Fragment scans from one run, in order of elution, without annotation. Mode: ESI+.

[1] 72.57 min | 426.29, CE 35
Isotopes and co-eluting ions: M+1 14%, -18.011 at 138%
mz,rel_int
266.1515,168
268.2360,163
270.1354,369
270.8681,361
293.1110,190
304.0606,190
368.4048,176
369.7207,220
380.4486,303
390.0801,136
397.3600,244
407.7220,441
408.3960,1000
417.2127,298

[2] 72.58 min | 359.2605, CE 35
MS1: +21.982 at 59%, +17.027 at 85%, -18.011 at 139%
mz,rel_int
247.2910,32
251.2826,155
265.0931,72
295.9106,44
310.1459,43
341.2469,1000

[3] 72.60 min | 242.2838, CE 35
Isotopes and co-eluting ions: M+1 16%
mz,rel_int
71.1017,328
84.9489,1000
99.0037,88
110.0010,33
141.9323,38
150.1241,37
172.1153,31
185.1817,78
211.9985,36
224.1049,697
225.1822,78

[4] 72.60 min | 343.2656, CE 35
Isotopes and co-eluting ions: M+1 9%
mz,rel_int
325.2950,1000

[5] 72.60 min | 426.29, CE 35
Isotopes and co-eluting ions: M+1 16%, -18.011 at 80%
mz,rel_int
163.1244,108
167.0318,129
281.3153,119
304.1512,91
306.0109,118
332.1698,81
339.3842,89
376.8600,111
378.7245,80
385.1415,355
390.4467,79
391.3618,120
408.3018,1000
409.3401,278

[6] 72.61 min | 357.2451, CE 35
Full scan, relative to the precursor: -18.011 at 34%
mz,rel_int
251.2606,199
265.2627,108
315.3506,35
323.1566,70
340.1553,42
341.2544,1000

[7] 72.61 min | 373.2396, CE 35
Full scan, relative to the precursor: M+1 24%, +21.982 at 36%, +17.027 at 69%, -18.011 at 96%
mz,rel_int
239.1770,79
257.1416,54
277.1811,57
279.1065,71
281.2827,91
285.0526,62
313.2479,71
329.1803,66
338.1927,52
342.1207,54
346.3843,68
355.3580,1000
356.1841,75
364.2983,80

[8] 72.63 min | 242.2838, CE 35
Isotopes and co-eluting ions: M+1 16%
mz,rel_int
84.9057,1000
99.0450,61
158.0948,70
172.1697,55
198.0940,47
200.7672,568
225.1485,121
239.8236,40

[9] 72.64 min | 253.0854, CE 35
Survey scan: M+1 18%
mz,rel_int
120.9602,127
126.9719,58
128.9509,138
151.0030,495
151.8503,57
167.1316,150
189.1169,55
193.1228,91
195.1022,96
207.1043,92
211.1932,202
225.0917,197
235.1363,1000
244.2507,77

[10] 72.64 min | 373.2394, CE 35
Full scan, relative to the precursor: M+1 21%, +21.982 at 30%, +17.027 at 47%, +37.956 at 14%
mz,rel_int
139.0942,35
181.1665,37
203.2308,41
275.1721,59
279.3159,121
281.3407,223
291.0811,72
303.3446,55
309.0580,35
313.2574,46
327.2330,84
342.3857,43
355.2763,1000
356.2101,56

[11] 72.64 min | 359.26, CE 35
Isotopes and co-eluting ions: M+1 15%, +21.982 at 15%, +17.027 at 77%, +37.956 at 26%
mz,rel_int
191.2415,34
247.2794,31
251.2277,141
341.2423,1000
350.1086,43

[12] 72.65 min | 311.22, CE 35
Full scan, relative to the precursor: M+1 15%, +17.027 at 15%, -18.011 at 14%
mz,rel_int
251.2170,42
253.0658,52
265.1070,33
275.2153,192
293.1610,1000

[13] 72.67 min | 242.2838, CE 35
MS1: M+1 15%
mz,rel_int
70.9191,458
84.9937,1000
114.0428,85
118.8505,77
142.1308,50
193.9948,98
195.9736,281
198.0001,159
200.7854,347
206.2086,162
213.7560,37
224.0090,500
225.1580,218
225.9787,120

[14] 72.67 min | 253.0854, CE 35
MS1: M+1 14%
mz,rel_int
129.0346,49
151.0361,1000
173.0596,79
177.1830,121
179.1505,54
184.9790,56
194.2028,46
211.1894,45
217.1108,171
225.0117,101
232.0691,155
235.0832,715
238.0780,482
239.1762,81

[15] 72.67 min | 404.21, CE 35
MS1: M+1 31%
mz,rel_int
149.1354,124
225.0663,52
228.9232,45
337.2759,411
341.2938,87
355.0016,1000
366.4350,32
368.1968,103
369.1210,73
373.1130,54
385.9414,178
386.9368,740

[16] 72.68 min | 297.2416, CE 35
mz,rel_int
237.2277,41
239.1797,90
243.2079,36
251.0174,32
279.1435,1000

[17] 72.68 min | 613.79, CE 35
mz,rel_int
205.2416,277
365.8262,257
442.4755,614
455.3356,530
503.0678,263
522.2095,378
526.5244,312
555.0273,247
567.5098,389
568.3610,1000
569.8099,309
578.0226,267
591.0637,402
595.7563,491

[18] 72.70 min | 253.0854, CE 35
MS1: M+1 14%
mz,rel_int
128.9171,119
151.1148,1000
152.0335,48
154.9534,34
167.1311,35
178.9725,31
185.0159,30
194.7914,32
196.9889,76
207.1379,62
225.2724,50
235.1860,203
238.0076,226
253.0864,584

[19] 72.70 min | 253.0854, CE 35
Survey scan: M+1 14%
mz,rel_int
128.9292,119
151.1599,1000
151.9754,229
167.1185,68
168.0681,98
178.0999,42
185.0997,74
198.1432,62
224.9086,69
226.0610,81
235.1255,44
236.1212,56
237.7815,143
239.1993,157

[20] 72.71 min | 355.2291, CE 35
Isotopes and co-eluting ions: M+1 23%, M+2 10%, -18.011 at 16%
mz,rel_int
133.0636,56
197.1535,34
224.8742,37
241.2206,85
313.1550,62
313.9754,140
336.6528,57
337.3483,1000

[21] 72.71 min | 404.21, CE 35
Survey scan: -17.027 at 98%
mz,rel_int
199.1535,32
243.2162,40
337.1585,407
341.3044,62
355.1342,1000
385.9302,31
387.0802,283

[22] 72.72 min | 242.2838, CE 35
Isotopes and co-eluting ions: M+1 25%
mz,rel_int
85.0955,68
143.1048,63
144.9687,51
165.1034,41
183.0470,202
201.1944,32
201.9003,135
207.1312,250
211.0136,40
213.2712,35
225.0715,1000

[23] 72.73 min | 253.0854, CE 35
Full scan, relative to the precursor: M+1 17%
mz,rel_int
128.9847,137
151.0698,1000
152.0490,158
179.0743,33
185.2233,38
197.1475,70
225.1885,106
226.1450,35
238.1292,164
239.2688,41

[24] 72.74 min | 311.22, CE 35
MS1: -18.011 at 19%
mz,rel_int
210.9520,52
225.1860,40
253.0900,71
275.2164,165
293.1786,1000

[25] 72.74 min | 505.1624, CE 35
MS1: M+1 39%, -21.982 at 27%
mz,rel_int
253.0818,1000
268.9788,111
287.0699,91
289.2939,142
346.8969,178
363.0814,224
439.1514,90
451.3688,104
456.8109,131
459.3552,134
473.1612,89
486.0764,274
486.8589,382
495.6989,280

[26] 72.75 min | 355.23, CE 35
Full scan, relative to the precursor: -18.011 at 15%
mz,rel_int
309.0504,31
313.8235,261
337.2248,1000

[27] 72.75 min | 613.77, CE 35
mz,rel_int
227.1904,323
261.2859,402
359.8920,427
398.2336,383
403.7202,445
451.2325,313
474.3865,391
554.3454,468
556.1360,430
567.4017,800
577.3671,1000
595.2681,692
596.3575,607
599.3432,403

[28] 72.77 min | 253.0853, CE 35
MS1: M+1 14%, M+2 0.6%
mz,rel_int
129.0022,92
150.9635,1000
152.0453,155
185.1741,44
195.1415,35
197.2000,70
208.0829,40
225.1657,111
238.0938,194
239.1214,75

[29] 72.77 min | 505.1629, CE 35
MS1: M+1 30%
mz,rel_int
253.0524,1000
281.1863,81
397.4669,49
422.9825,45
437.2141,80
451.0675,58
455.4300,64
461.2738,38
469.1646,41
486.2989,81
486.9248,285
489.1461,51
490.6677,90
495.3553,59

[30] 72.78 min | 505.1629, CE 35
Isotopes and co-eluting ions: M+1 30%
mz,rel_int
222.1203,215
253.0547,1000
254.2279,484
255.0968,260
312.6962,425
371.4294,260
412.2878,164
439.7024,359
443.3839,240
454.7790,165
456.2545,634
485.5762,218
489.2148,333
494.9727,491

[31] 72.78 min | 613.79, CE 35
mz,rel_int
398.0951,944
400.6519,406
422.3386,268
461.4489,168
493.1722,1000
529.1906,358
577.2181,268

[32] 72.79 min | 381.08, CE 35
mz,rel_int
157.0548,64
170.9230,75
207.2065,112
252.2070,78
286.2066,146
287.1799,47
293.1551,174
305.1993,127
334.3614,55
337.2003,70
340.3023,138
344.9967,98
362.3616,401
363.3045,1000

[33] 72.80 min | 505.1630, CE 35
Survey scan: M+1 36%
mz,rel_int
239.2379,33
253.1560,1000
323.3273,43
460.2996,31
468.9781,65
487.2720,71

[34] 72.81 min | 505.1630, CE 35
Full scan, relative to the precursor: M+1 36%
mz,rel_int
253.1601,902
254.1957,1000
261.0728,246
336.0932,99
344.3997,178
417.0826,352
432.1866,176
446.1769,170
455.1977,105
467.3648,159
476.4586,643
482.8427,153
488.4261,104
494.3281,295

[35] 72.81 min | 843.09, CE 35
mz,rel_int
283.2733,232
369.7703,232
445.4024,293
517.3021,115
591.3126,435
621.3768,110
741.6078,92
744.6962,247
783.7653,96
806.2189,147
824.0706,115
825.0523,1000

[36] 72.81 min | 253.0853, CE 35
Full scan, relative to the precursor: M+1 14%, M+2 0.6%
mz,rel_int
129.9699,166
151.0098,1000
151.9796,581
152.9066,144
192.1674,44
195.1124,99
198.0962,136
214.1144,46
215.0231,59
219.1617,84
225.9477,122
227.1889,129
237.1527,258
239.0782,213

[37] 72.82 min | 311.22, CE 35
mz,rel_int
229.0901,39
241.1175,35
264.1998,32
275.3094,92
293.2772,1000

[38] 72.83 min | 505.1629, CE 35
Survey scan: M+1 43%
mz,rel_int
209.1964,129
253.1249,898
254.1048,1000
291.8889,80
313.0361,166
340.1933,87
359.1664,105
376.3411,78
394.3730,227
434.3513,76
442.7908,79
460.1364,71
488.4684,382
497.0694,89

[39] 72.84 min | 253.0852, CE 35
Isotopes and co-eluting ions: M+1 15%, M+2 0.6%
mz,rel_int
128.9877,71
129.9584,99
150.9426,1000
151.9852,901
153.0116,211
171.0246,48
180.0627,59
186.1586,66
198.9237,48
211.2299,56
226.1039,238
237.0281,96
238.9256,593
240.0825,60

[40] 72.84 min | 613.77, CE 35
mz,rel_int
253.0676,522
353.0497,294
361.1754,610
414.4169,235
420.1171,530
453.3578,375
498.1949,555
523.0545,797
539.4553,302
542.4095,767
590.9306,486
595.3766,875
596.4896,394
597.5549,1000

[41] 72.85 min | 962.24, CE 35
mz,rel_int
451.0480,494
730.7427,1000
846.4979,958
944.4265,654

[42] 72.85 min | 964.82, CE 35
mz,rel_int
399.3456,74
432.1613,190
549.6425,212
556.4680,57
645.9570,698
920.7867,395
934.8284,1000
935.6325,900
950.4711,283

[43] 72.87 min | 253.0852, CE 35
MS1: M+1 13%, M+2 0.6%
mz,rel_int
129.0118,130
129.9686,67
151.0051,1000
152.0310,801
153.0629,236
167.1667,50
168.1331,82
180.1304,43
198.1286,134
226.2753,167
227.1878,58
237.0317,68
239.1142,294
240.1955,125

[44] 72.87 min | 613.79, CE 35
mz,rel_int
281.1764,275
361.1417,1000
367.7659,430
370.0046,247
487.8748,593
513.0068,620
531.4152,229
541.4698,215
549.2129,202
567.1541,917
568.2656,302
568.8793,342
595.3859,779
596.1807,635

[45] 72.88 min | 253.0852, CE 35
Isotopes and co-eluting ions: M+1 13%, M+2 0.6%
mz,rel_int
128.9144,151
151.0446,1000
197.0154,98
225.0679,101
238.2474,168

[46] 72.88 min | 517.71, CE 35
mz,rel_int
353.1993,497
358.9365,245
391.3595,1000
399.1299,403
406.9658,219
409.2661,354
410.9903,218
415.4327,438
424.9651,317
471.9182,249
481.0577,867
499.1909,956
500.3864,219
508.4590,360

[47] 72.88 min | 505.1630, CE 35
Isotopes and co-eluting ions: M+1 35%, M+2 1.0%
mz,rel_int
253.2730,571
254.0247,373
255.2129,535
261.0646,155
272.7667,216
297.1154,167
313.2157,150
328.9854,265
422.6876,357
446.5276,220
447.3359,156
463.2070,417
471.2455,249
489.1139,1000

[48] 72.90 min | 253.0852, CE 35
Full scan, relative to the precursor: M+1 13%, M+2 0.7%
mz,rel_int
129.0515,80
151.0693,1000
151.8132,122
167.1029,65
179.1403,47
185.1719,55
197.0737,68
224.9784,31
226.0530,31
238.1465,146
239.1745,97

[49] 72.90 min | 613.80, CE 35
mz,rel_int
229.2785,253
332.9890,203
361.1126,867
362.1710,202
375.2527,192
523.0017,207
539.3647,184
542.9593,223
567.1904,255
568.2247,171
570.4373,244
595.3804,535
596.1594,1000
609.9271,764

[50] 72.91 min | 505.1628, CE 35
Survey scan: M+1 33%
mz,rel_int
211.0451,251
253.0926,829
254.1883,711
255.1028,1000
313.8606,299
346.9468,315
362.3318,406
418.4843,523
419.2872,447
447.3557,278
471.1503,536
475.0273,258
487.3069,327
489.3314,976

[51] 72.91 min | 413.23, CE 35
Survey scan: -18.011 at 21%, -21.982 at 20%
mz,rel_int
255.1228,47
265.1251,65
269.0942,68
270.9885,48
283.0640,95
285.1318,67
297.1785,70
299.2511,66
311.2418,111
313.2498,114
319.3349,47
372.1373,127
377.4176,108
395.2279,1000

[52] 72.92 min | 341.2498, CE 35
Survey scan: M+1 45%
mz,rel_int
157.0280,37
173.2151,37
245.2884,67
247.1453,74
295.2809,35
296.9191,32
323.3537,1000

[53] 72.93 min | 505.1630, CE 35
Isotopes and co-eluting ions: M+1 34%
mz,rel_int
253.1835,599
254.2910,1000
255.0927,387
281.1407,211
337.3440,155
377.3516,177
386.2179,209
460.9388,200
471.0263,339
474.7639,255
475.6611,200
488.9656,949
489.7873,216
493.3940,545

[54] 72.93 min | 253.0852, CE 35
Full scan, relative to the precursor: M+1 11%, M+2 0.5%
mz,rel_int
103.0081,37
129.0623,63
151.0258,1000
151.8645,48
167.1498,32
185.1264,37
197.0366,37
225.0928,97
238.1442,198

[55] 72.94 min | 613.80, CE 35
mz,rel_int
314.9080,426
321.3970,217
343.1205,208
360.0563,312
361.1639,848
362.1015,214
431.4479,211
449.1586,225
472.2029,390
486.9456,506
521.3647,311
567.1777,415
595.0306,1000
595.9846,846

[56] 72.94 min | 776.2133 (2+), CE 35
mz,rel_int
297.2471,378
505.2136,529
647.3229,386
649.9164,503
654.4488,424
664.9887,652
677.7473,437
736.5309,436
739.9401,363
758.9313,1000
943.3272,443
977.4451,598
1048.2897,425
1232.5149,465

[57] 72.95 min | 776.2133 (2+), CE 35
mz,rel_int
463.1395,295
524.9871,329
529.6900,228
540.7403,222
717.0872,214
737.4592,501
755.5698,959
758.6542,470
884.6157,282
899.4321,218
926.7881,500
970.1186,1000
1048.6377,655
1104.8539,811

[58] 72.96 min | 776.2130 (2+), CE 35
mz,rel_int
305.2729,122
441.4459,172
523.5853,212
534.2319,196
685.5243,229
718.6747,261
736.8459,949
746.0756,135
748.8120,333
758.0200,255
792.9468,275
903.8105,202
1048.0996,1000
1104.7017,250

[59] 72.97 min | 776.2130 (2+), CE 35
mz,rel_int
420.4149,421
441.4401,322
506.7104,442
540.6375,354
599.1102,315
692.0826,255
737.3962,408
740.3680,245
745.5320,724
758.8860,881
944.0029,286
1048.0880,228
1049.2642,1000
1105.2749,436

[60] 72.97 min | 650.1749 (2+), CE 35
mz,rel_int
524.0987,1000

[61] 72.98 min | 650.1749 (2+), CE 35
mz,rel_int
524.1982,1000

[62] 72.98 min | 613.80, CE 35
mz,rel_int
253.2120,318
342.7422,160
345.3560,158
360.8018,930
362.2259,296
464.7097,142
486.7878,286
488.0030,219
508.7516,147
553.2488,266
567.2852,367
595.3470,1000
596.3099,653
598.7910,144

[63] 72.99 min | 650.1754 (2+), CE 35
mz,rel_int
398.1415,44
524.0988,1000

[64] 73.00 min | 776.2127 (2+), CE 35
mz,rel_int
413.0346,168
463.5076,334
541.7001,241
554.6208,318
672.6711,223
676.2018,219
681.8777,247
699.9868,281
736.5295,248
741.1346,829
743.8373,250
757.4583,415
1104.6411,1000
1469.0100,383

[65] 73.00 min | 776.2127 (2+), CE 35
mz,rel_int
460.1610,252
466.3687,521
522.8961,325
524.0398,1000
525.1312,232
561.1000,232
591.1740,557
634.2684,241
720.5274,322
722.0894,377
737.2084,567
758.0172,459
1048.3181,294
1105.2946,320

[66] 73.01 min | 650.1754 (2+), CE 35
mz,rel_int
524.2388,1000

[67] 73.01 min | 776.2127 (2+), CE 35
mz,rel_int
507.0071,921
524.7205,844
525.3414,379
587.6141,250
650.6722,712
671.7452,338
713.3408,346
730.4203,258
758.7984,1000
764.4565,249
778.6947,855
1039.8557,226
1049.1185,280
1105.6416,354

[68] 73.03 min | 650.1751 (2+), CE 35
mz,rel_int
398.0031,50
524.0925,1000

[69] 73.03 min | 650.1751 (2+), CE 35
mz,rel_int
524.2210,1000

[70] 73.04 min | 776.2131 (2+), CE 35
mz,rel_int
506.7295,354
523.8975,217
609.6036,468
611.1789,238
650.9410,572
655.9781,186
717.5102,199
730.8776,293
746.3701,188
757.5838,720
758.8937,1000
859.9965,325
1049.7467,384
1371.7942,232

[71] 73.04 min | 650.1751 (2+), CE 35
mz,rel_int
524.4771,1000
525.2995,33

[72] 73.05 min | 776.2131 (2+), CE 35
mz,rel_int
237.4776,808
479.9477,364
507.0249,623
508.7447,594
524.6956,1000
529.5952,328
652.1404,273
742.8865,457
760.1486,500
826.5769,199
871.4587,233
909.7220,419
944.1421,175
1066.7212,284

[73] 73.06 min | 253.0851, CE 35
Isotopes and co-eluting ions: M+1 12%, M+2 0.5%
mz,rel_int
128.9691,42
151.0480,1000
152.0371,113
167.0600,33
169.1213,30
225.1620,134
238.0243,228

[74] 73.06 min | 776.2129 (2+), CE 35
mz,rel_int
254.1635,167
461.1709,96
463.0587,187
507.1118,295
524.1093,586
525.1874,121
662.6706,359
725.2805,234
737.4847,218
754.8224,252
758.6886,1000
778.0729,100
1030.8655,200
1081.9580,189

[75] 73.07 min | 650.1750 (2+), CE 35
mz,rel_int
524.4507,1000
525.2793,38

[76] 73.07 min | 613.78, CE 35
mz,rel_int
251.2348,84
253.1229,191
315.2370,165
317.2581,116
343.1470,125
361.1069,1000
486.2113,110
487.2502,89
488.1339,101
491.7924,78
567.2783,223
568.3376,81
595.0068,366
595.8900,424

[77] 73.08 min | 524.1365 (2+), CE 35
mz,rel_int
398.2023,1000
398.8123,387

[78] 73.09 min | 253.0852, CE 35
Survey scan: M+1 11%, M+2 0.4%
mz,rel_int
150.9416,1000
151.9392,86
154.0449,35
167.1046,67
197.2185,32
225.2116,89
238.1089,144

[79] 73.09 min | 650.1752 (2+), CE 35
mz,rel_int
524.4984,1000
525.2553,33

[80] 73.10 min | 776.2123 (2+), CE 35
mz,rel_int
279.1784,119
342.5698,80
386.5127,41
497.2260,154
506.6461,349
507.2922,45
513.3157,37
525.0881,743
526.1610,108
602.5474,350
758.9400,1000
760.1598,328
945.5432,351
1050.7114,58

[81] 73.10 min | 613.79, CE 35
mz,rel_int
253.2610,369
297.0302,143
342.0392,657
360.4375,136
361.0510,1000
487.0665,951
523.5783,139
534.5587,188
559.4264,138
567.2623,458
568.2413,216
595.1196,460
595.7275,375
605.0792,515

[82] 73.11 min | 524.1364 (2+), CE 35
mz,rel_int
398.3779,1000
399.2899,65

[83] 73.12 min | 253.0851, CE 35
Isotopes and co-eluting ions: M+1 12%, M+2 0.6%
mz,rel_int
129.0424,70
151.0646,1000
151.9832,51
179.1139,34
185.2218,60
225.0521,93
238.1581,333
239.1099,42

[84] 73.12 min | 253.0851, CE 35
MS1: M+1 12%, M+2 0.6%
mz,rel_int
128.9937,75
151.0427,1000
151.9900,211
167.0201,38
185.1339,55
197.0157,72
225.1352,196
238.1301,213
239.1116,90

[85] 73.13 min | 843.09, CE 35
mz,rel_int
337.0734,169
510.2508,123
510.9291,290
527.0663,255
533.4705,146
589.0772,566
590.1868,1000
590.9877,239
591.6850,93
707.6300,200
801.3385,210
807.5656,156
811.6528,41
825.6717,44

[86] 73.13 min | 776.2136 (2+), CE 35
mz,rel_int
442.3679,111
507.0509,667
525.0046,352
526.0782,282
543.2852,156
555.1553,407
571.2726,112
649.5981,213
650.8810,324
696.3887,442
741.6574,203
758.9000,1000
760.0468,171
1261.0310,194

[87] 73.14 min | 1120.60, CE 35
mz,rel_int
413.9535,163
901.8234,163
1033.7266,1000

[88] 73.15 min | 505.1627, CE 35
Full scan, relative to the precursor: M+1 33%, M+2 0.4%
mz,rel_int
253.0851,1000

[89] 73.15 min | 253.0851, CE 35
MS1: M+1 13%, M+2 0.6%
mz,rel_int
128.9274,70
150.9793,1000
152.0104,140
152.9479,46
181.1391,40
211.0489,39
225.2359,60
226.1163,33
238.0939,172
239.1922,89

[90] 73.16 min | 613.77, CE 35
mz,rel_int
254.3160,200
315.1953,396
342.0563,560
361.1058,608
362.1794,669
456.9902,282
488.0478,354
504.4024,312
538.7572,238
553.5895,405
567.4490,605
595.1350,1000
596.0776,197
597.9710,188

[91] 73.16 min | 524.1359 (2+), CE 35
mz,rel_int
398.3282,1000

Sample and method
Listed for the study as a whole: food metagenome, blank sample
Acquired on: LTQ-FT (Thermo Fisher Scientific)
Sample: organism: food metagenome; food: Yogurt
Study: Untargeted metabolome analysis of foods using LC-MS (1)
